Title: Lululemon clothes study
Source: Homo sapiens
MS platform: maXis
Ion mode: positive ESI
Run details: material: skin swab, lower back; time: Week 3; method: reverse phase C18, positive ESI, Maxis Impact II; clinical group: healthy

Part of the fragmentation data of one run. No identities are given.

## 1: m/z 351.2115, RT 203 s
[194.1020, 7.7] | [207.1348, 6.3] | [225.1157, 12.0] | [267.0746, 6.5] | [307.1498, 8.5] | [315.1939, 11.8] | [333.2045, 7.9] | [349.1637, 8.5] | [349.1994, 7.0] | [351.2130, 100.0]

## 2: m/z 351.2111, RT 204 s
[109.0631, 9.5] | [185.1138, 9.0] | [191.0512, 9.0] | [227.1222, 9.0] | [252.0291, 11.1] | [257.0331, 9.2] | [293.1350, 12.8] | [333.2242, 9.5] | [334.2792, 9.8] | [351.2134, 100.0]

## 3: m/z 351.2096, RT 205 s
[168.1120, 12.0] | [203.8208, 10.7] | [221.1565, 9.7] | [235.0889, 15.5] | [236.0940, 11.5] | [293.1306, 12.0] | [305.1763, 14.7] | [333.1977, 13.5] | [349.1968, 14.7] | [351.2133, 100.0]

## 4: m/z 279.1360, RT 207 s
[99.0808, 69.5] | [125.0630, 76.0] | [158.1052, 67.4] | [207.0721, 76.0] | [211.0734, 76.0] | [225.0933, 89.1] | [234.0596, 100.0] | [261.0656, 91.3] | [262.1415, 73.9] | [279.1352, 86.9]

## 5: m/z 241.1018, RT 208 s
[95.0900, 15.4] | [112.0555, 13.7] | [127.0800, 15.0] | [134.1024, 15.4] | [154.1200, 15.4] | [201.0642, 14.2] | [222.1508, 25.4] | [224.1374, 13.7] | [225.1552, 14.2] | [241.1041, 100.0]

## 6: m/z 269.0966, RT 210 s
[85.0616, 14.0] | [95.0900, 12.4] | [139.0759, 12.8] | [153.0432, 19.4] | [165.1176, 11.6] | [165.1381, 12.4] | [210.0807, 12.8] | [222.1086, 12.4] | [223.0950, 14.0] | [269.0993, 100.0]

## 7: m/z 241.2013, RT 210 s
[95.0881, 62.5] | [114.0565, 67.8] | [123.1162, 91.0] | [140.1465, 58.9] | [151.1129, 57.1] | [166.0761, 57.1] | [195.0999, 58.9] | [197.2477, 82.1] | [223.1340, 75.0] | [241.2038, 100.0]

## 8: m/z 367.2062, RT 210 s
[109.1008, 17.9] | [183.0611, 16.3] | [199.1092, 18.9] | [207.1411, 16.8] | [233.1558, 23.2] | [251.1252, 20.0] | [251.1462, 20.0] | [335.2091, 17.9] | [365.1950, 46.3] | [367.2080, 100.0]

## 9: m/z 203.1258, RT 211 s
[95.0859, 18.3] | [97.0992, 27.4] | [105.0698, 18.3] | [121.0999, 22.3] | [139.1129, 20.0] | [140.1117, 18.9] | [149.0936, 14.3] | [169.0894, 16.0] | [173.0196, 20.0] | [203.1247, 100.0]

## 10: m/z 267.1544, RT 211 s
[107.0489, 9.5] | [107.0818, 8.9] | [121.0665, 8.6] | [137.0958, 8.6] | [139.1084, 9.5] | [161.1190, 9.5] | [167.1167, 9.8] | [249.1477, 15.0] | [251.1162, 11.0] | [267.1554, 100.0]

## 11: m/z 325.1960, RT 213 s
[113.0587, 33.6] | [119.0841, 34.4] | [159.1140, 28.7] | [165.1351, 32.0] | [199.1001, 31.2] | [251.1659, 39.4] | [253.0479, 29.5] | [265.1370, 34.4] | [323.1821, 36.1] | [325.1966, 100.0]

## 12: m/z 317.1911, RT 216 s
[99.0425, 44.4] | [107.0458, 31.5] | [123.0822, 30.6] | [139.0383, 29.9] | [146.0181, 34.7] | [172.0365, 29.9] | [212.0858, 36.3] | [260.0950, 28.2] | [315.1781, 31.5] | [317.1925, 100.0]

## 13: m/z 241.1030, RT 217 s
[107.0510, 13.2] | [109.0590, 11.2] | [113.0250, 11.6] | [120.0913, 13.6] | [137.1123, 11.2] | [173.0015, 14.0] | [179.1078, 13.2] | [185.0544, 12.8] | [224.1365, 11.2] | [241.1044, 100.0]

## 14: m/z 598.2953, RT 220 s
[86.0968, 7.8] | [167.0721, 14.5] | [167.1053, 7.6] | [184.0721, 100.0] | [301.0403, 8.0] | [327.1068, 7.8] | [357.1111, 10.0] | [527.1560, 7.0] | [595.3399, 8.0] | [598.2981, 48.4]

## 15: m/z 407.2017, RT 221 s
[227.0204, 11.1] | [230.1427, 14.5] | [245.1357, 14.2] | [251.1252, 35.1] | [252.1274, 15.9] | [263.0967, 13.9] | [373.2306, 12.8] | [405.1927, 14.5] | [405.2307, 18.7] | [407.2018, 100.0]

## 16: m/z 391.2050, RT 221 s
[109.0639, 21.7] | [129.0563, 17.5] | [167.0740, 28.9] | [227.1247, 17.5] | [306.0922, 19.6] | [314.0982, 19.6] | [353.2328, 20.6] | [371.2194, 27.3] | [389.2505, 66.5] | [391.2059, 100.0]

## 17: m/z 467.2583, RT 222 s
[151.0752, 34.5] | [166.0887, 28.1] | [177.1092, 28.8] | [224.1043, 26.6] | [241.1040, 25.9] | [437.2224, 29.5] | [449.2491, 38.8] | [465.2434, 100.0] | [465.2798, 59.0] | [467.2653, 64.7]

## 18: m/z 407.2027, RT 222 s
[101.0570, 17.6] | [159.0656, 26.1] | [175.0296, 18.1] | [193.1519, 18.6] | [213.1600, 19.2] | [227.1495, 18.6] | [263.1225, 17.6] | [307.1505, 23.4] | [317.8506, 17.6] | [407.2034, 100.0]

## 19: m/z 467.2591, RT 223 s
[108.0548, 47.1] | [167.0703, 43.5] | [169.0481, 41.2] | [183.1030, 38.8] | [217.1397, 58.8] | [225.0742, 38.8] | [251.1198, 40.0] | [349.1901, 42.4] | [423.2404, 43.5] | [465.2476, 100.0]

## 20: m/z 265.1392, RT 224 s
[113.0587, 13.6] | [157.0701, 17.2] | [162.0888, 12.6] | [187.1081, 12.6] | [229.0713, 13.6] | [246.1456, 13.1] | [247.0846, 22.2] | [247.1120, 12.1] | [248.0740, 13.1] | [265.1386, 100.0]

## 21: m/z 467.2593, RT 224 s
[83.0531, 28.8] | [165.1302, 28.8] | [191.1091, 32.8] | [223.1334, 31.2] | [241.1039, 36.0] | [265.1533, 48.0] | [410.2192, 33.6] | [437.2574, 28.8] | [465.2456, 100.0] | [467.2585, 71.2]

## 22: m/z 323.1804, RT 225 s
[95.0899, 31.3] | [97.0653, 31.3] | [106.0623, 29.7] | [127.1180, 33.1] | [149.0950, 30.5] | [164.1031, 31.3] | [271.1719, 27.1] | [307.1930, 30.5] | [321.1683, 36.5] | [323.1828, 100.0]

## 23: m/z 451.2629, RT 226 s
[111.0815, 27.2] | [193.0993, 25.7] | [205.1024, 25.0] | [227.1315, 53.7] | [251.1295, 30.9] | [281.1349, 44.8] | [407.2016, 25.7] | [433.2172, 56.6] | [449.2534, 30.2] | [451.2638, 100.0]

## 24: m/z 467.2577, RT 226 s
[125.0608, 32.4] | [155.0402, 32.4] | [199.1343, 36.0] | [225.0773, 35.1] | [253.1435, 39.5] | [263.1387, 32.4] | [325.1779, 36.0] | [365.1760, 32.4] | [465.2424, 59.7] | [467.2620, 100.0]

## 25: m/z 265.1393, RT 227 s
[103.0748, 31.7] | [111.0729, 40.2] | [113.0595, 37.8] | [149.0948, 31.7] | [155.1069, 39.0] | [193.1682, 37.8] | [221.1949, 31.7] | [248.1271, 45.1] | [249.1414, 40.2] | [265.1371, 100.0]

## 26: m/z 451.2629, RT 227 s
[163.1196, 22.8] | [210.1264, 18.9] | [227.1275, 29.1] | [246.2016, 19.4] | [293.1349, 18.4] | [335.1826, 24.8] | [430.1177, 22.3] | [431.2264, 34.5] | [449.2460, 43.2] | [451.2656, 100.0]

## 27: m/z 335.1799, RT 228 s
[115.0388, 21.9] | [119.0873, 18.5] | [137.0539, 19.2] | [146.0924, 23.8] | [151.0392, 23.8] | [209.0626, 24.5] | [241.1501, 21.2] | [319.1938, 21.2] | [333.2060, 21.9] | [335.1810, 100.0]

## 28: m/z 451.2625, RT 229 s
[105.0598, 18.7] | [167.0681, 18.2] | [192.0714, 19.2] | [193.0939, 17.7] | [196.0969, 19.7] | [199.0979, 19.2] | [335.1846, 29.6] | [399.2344, 19.2] | [449.2399, 33.5] | [451.2652, 100.0]

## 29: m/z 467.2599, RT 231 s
[140.0719, 22.0] | [225.1068, 29.0] | [226.1508, 17.5] | [351.1819, 20.0] | [421.2573, 17.5] | [434.2288, 26.5] | [449.2575, 23.5] | [450.2639, 23.0] | [465.2395, 79.5] | [467.2650, 100.0]

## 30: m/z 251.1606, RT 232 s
[112.0867, 8.3] | [125.0983, 11.4] | [159.1105, 7.2] | [169.1229, 7.2] | [174.9870, 7.2] | [182.0780, 8.3] | [187.1350, 9.7] | [209.1142, 6.9] | [217.1732, 9.1] | [251.1602, 100.0]

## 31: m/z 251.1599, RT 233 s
[107.0880, 5.3] | [127.1121, 19.8] | [153.0970, 5.0] | [167.0703, 5.0] | [177.0957, 6.1] | [187.0752, 5.5] | [190.0505, 5.3] | [197.1325, 5.0] | [232.1073, 5.7] | [251.1613, 100.0]

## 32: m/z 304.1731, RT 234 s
[113.0625, 100.0] | [122.0325, 26.1] | [159.1182, 27.8] | [217.0413, 27.8] | [220.1358, 35.6] | [233.1825, 26.1] | [284.1119, 27.8] | [285.0761, 26.1] | [285.2443, 38.3] | [289.1660, 27.0]

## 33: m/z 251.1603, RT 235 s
[111.0665, 6.5] | [123.0752, 5.9] | [133.0615, 5.9] | [163.0711, 6.5] | [193.1293, 7.0] | [228.1254, 6.8] | [233.1530, 9.5] | [235.1387, 6.1] | [241.9359, 6.8] | [251.1601, 100.0]

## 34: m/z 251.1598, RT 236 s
[105.0695, 11.9] | [110.9782, 16.8] | [111.0454, 12.4] | [171.0680, 12.8] | [175.0711, 14.2] | [195.1101, 13.7] | [217.1230, 18.1] | [233.1169, 15.5] | [233.1486, 24.3] | [251.1592, 100.0]

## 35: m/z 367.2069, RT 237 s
[123.0817, 14.9] | [145.0997, 17.4] | [175.1080, 13.3] | [207.1373, 12.9] | [267.1880, 12.9] | [293.0729, 14.9] | [333.2161, 13.3] | [349.1972, 17.4] | [351.2129, 14.5] | [367.2084, 100.0]

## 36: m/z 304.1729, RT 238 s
[113.0595, 100.0] | [114.0637, 19.4] | [129.0718, 20.0] | [137.0575, 30.6] | [186.1283, 20.0] | [245.1462, 17.2] | [251.1189, 18.9] | [256.1203, 17.8] | [260.1256, 18.3] | [269.2005, 32.2]

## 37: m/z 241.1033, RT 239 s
[95.0898, 9.5] | [109.0672, 8.8] | [143.1086, 11.1] | [187.1461, 11.1] | [193.1239, 11.5] | [212.1839, 8.8] | [225.1083, 13.4] | [227.1342, 14.5] | [229.0500, 13.7] | [241.1044, 100.0]

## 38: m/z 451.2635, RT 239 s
[123.0400, 9.1] | [125.0989, 10.8] | [229.1344, 8.6] | [346.1692, 8.9] | [375.2180, 12.6] | [411.1753, 10.0] | [433.2572, 9.7] | [434.2453, 9.7] | [449.2471, 23.7] | [451.2654, 100.0]

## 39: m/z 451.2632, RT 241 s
[101.0911, 11.7] | [151.1145, 12.0] | [228.1361, 18.9] | [251.1253, 12.3] | [261.1067, 14.7] | [335.1783, 25.5] | [393.2266, 24.9] | [431.2548, 21.6] | [449.2516, 39.0] | [451.2659, 100.0]

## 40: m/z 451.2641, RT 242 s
[216.1069, 12.5] | [261.1066, 23.2] | [335.1818, 36.3] | [349.1945, 14.6] | [393.2196, 13.1] | [413.2565, 14.3] | [431.2496, 14.0] | [449.2091, 14.6] | [449.2550, 19.0] | [451.2654, 100.0]

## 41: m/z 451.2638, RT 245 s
[195.1074, 11.1] | [251.1268, 13.7] | [335.1803, 20.7] | [393.2282, 20.7] | [432.2092, 12.4] | [433.2624, 15.5] | [434.2546, 11.1] | [449.2091, 11.1] | [449.2506, 24.5] | [451.2666, 100.0]

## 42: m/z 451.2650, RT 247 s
[154.1088, 14.3] | [244.1292, 12.5] | [251.1234, 24.0] | [261.1035, 12.5] | [309.1640, 14.3] | [334.6721, 12.9] | [390.2279, 12.9] | [433.2539, 16.5] | [449.2510, 17.9] | [451.2677, 100.0]

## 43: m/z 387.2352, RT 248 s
[125.0974, 36.7] | [163.0739, 23.1] | [165.0815, 25.2] | [176.1034, 25.2] | [189.1133, 24.5] | [227.1133, 27.9] | [228.1288, 25.2] | [252.1050, 25.9] | [385.2484, 27.2] | [387.2366, 100.0]

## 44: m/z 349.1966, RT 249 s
[95.0509, 30.7] | [109.1025, 27.0] | [151.1149, 37.2] | [173.1187, 63.5] | [189.1166, 29.9] | [210.1580, 33.6] | [213.1482, 43.1] | [277.2124, 31.4] | [296.2310, 27.0] | [349.1962, 100.0]

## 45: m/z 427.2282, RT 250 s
[135.0862, 8.1] | [183.0952, 7.6] | [213.1217, 8.1] | [263.1252, 8.5] | [353.2372, 7.4] | [387.2049, 8.7] | [409.2309, 8.1] | [425.2136, 7.6] | [425.2430, 9.8] | [427.2292, 100.0]

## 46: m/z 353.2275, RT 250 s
[149.1336, 12.7] | [165.1222, 14.4] | [199.1339, 13.1] | [293.1961, 14.0] | [315.1432, 13.1] | [325.1736, 18.2] | [336.2736, 14.0] | [351.1779, 25.0] | [351.2162, 14.4] | [353.2297, 100.0]

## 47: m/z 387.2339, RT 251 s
[149.1312, 26.0] | [151.0806, 25.2] | [187.0806, 25.2] | [199.0991, 25.2] | [218.1487, 25.2] | [228.1586, 29.1] | [277.2191, 25.2] | [351.2475, 25.2] | [373.2222, 26.0] | [387.2313, 100.0]

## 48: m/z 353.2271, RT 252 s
[83.0496, 28.2] | [93.0696, 26.5] | [105.0741, 29.1] | [167.1068, 37.6] | [197.0519, 27.3] | [259.1351, 24.8] | [277.2166, 34.2] | [308.2076, 26.5] | [315.1300, 29.1] | [353.2275, 100.0]

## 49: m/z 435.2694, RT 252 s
[183.0943, 15.1] | [205.0883, 15.5] | [321.1222, 15.1] | [334.1708, 19.4] | [335.1800, 20.7] | [347.2064, 14.2] | [417.2558, 15.9] | [433.2205, 18.1] | [433.2571, 18.5] | [435.2701, 100.0]

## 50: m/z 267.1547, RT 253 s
[119.0854, 11.4] | [125.0921, 10.6] | [135.0843, 12.1] | [140.1442, 13.6] | [143.1042, 11.4] | [157.0729, 13.6] | [185.1170, 12.9] | [233.1528, 12.1] | [251.1611, 9.9] | [267.1563, 100.0]

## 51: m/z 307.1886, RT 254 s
[113.0621, 97.1] | [135.0866, 97.1] | [169.1494, 88.2] | [223.0594, 97.1] | [248.1968, 85.3] | [251.0948, 91.2] | [279.1233, 88.2] | [289.2041, 100.0] | [290.1769, 91.2] | [291.2211, 91.2]

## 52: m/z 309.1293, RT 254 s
[131.0687, 13.9] | [143.0709, 12.1] | [149.0563, 16.8] | [163.1125, 11.4] | [175.1168, 13.9] | [178.0516, 13.9] | [241.1176, 12.5] | [275.2011, 37.4] | [293.2061, 23.1] | [309.1329, 100.0]

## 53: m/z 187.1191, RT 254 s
[83.0496, 19.3] | [110.1056, 20.7] | [127.1136, 21.4] | [143.1065, 17.9] | [152.0691, 11.0] | [159.1060, 18.6] | [173.1169, 17.9] | [184.1103, 12.4] | [187.1198, 100.0]

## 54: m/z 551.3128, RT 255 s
[165.1263, 29.5] | [175.0745, 29.5] | [245.1456, 29.5] | [409.1958, 43.9] | [435.2364, 44.7] | [531.2797, 29.5] | [535.3157, 31.8] | [549.2982, 100.0] | [549.3360, 30.3] | [551.3175, 62.1]

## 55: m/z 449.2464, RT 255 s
[163.1047, 25.9] | [215.1273, 25.2] | [230.2577, 28.9] | [233.0804, 25.2] | [279.1397, 26.7] | [340.1346, 27.4] | [347.1762, 37.8] | [447.2367, 59.3] | [447.2693, 37.0] | [449.2512, 100.0]

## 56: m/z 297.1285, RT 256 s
[149.1074, 6.9] | [154.0971, 6.4] | [196.0776, 6.0] | [201.1292, 5.2] | [207.0495, 6.7] | [219.1300, 6.5] | [253.0488, 6.4] | [277.1869, 5.2] | [285.1644, 6.2] | [297.1324, 100.0]

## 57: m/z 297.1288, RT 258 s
[127.0708, 10.8] | [181.1176, 10.4] | [185.0788, 11.9] | [185.1329, 10.8] | [225.1758, 11.2] | [232.1469, 10.8] | [235.0629, 10.8] | [250.2399, 11.5] | [251.1575, 14.5] | [297.1315, 100.0]

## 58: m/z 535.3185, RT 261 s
[178.0858, 16.3] | [179.0732, 15.9] | [263.0708, 15.9] | [265.1421, 16.3] | [395.2094, 15.9] | [419.2320, 24.2] | [477.2873, 27.3] | [517.3145, 17.6] | [533.3008, 48.9] | [535.3207, 100.0]

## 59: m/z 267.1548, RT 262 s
[125.0938, 31.2] | [133.0960, 21.3] | [203.0677, 24.6] | [207.1318, 26.2] | [207.1776, 18.8] | [217.1438, 18.8] | [243.1051, 18.0] | [251.1506, 20.5] | [251.2074, 32.8] | [267.1574, 100.0]

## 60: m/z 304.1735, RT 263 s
[113.0605, 100.0] | [114.0632, 43.8] | [137.0616, 59.4] | [154.0643, 24.2] | [181.1279, 27.3] | [185.1136, 23.4] | [213.1042, 35.2] | [245.1151, 35.2] | [251.0527, 25.8] | [269.2136, 30.5]
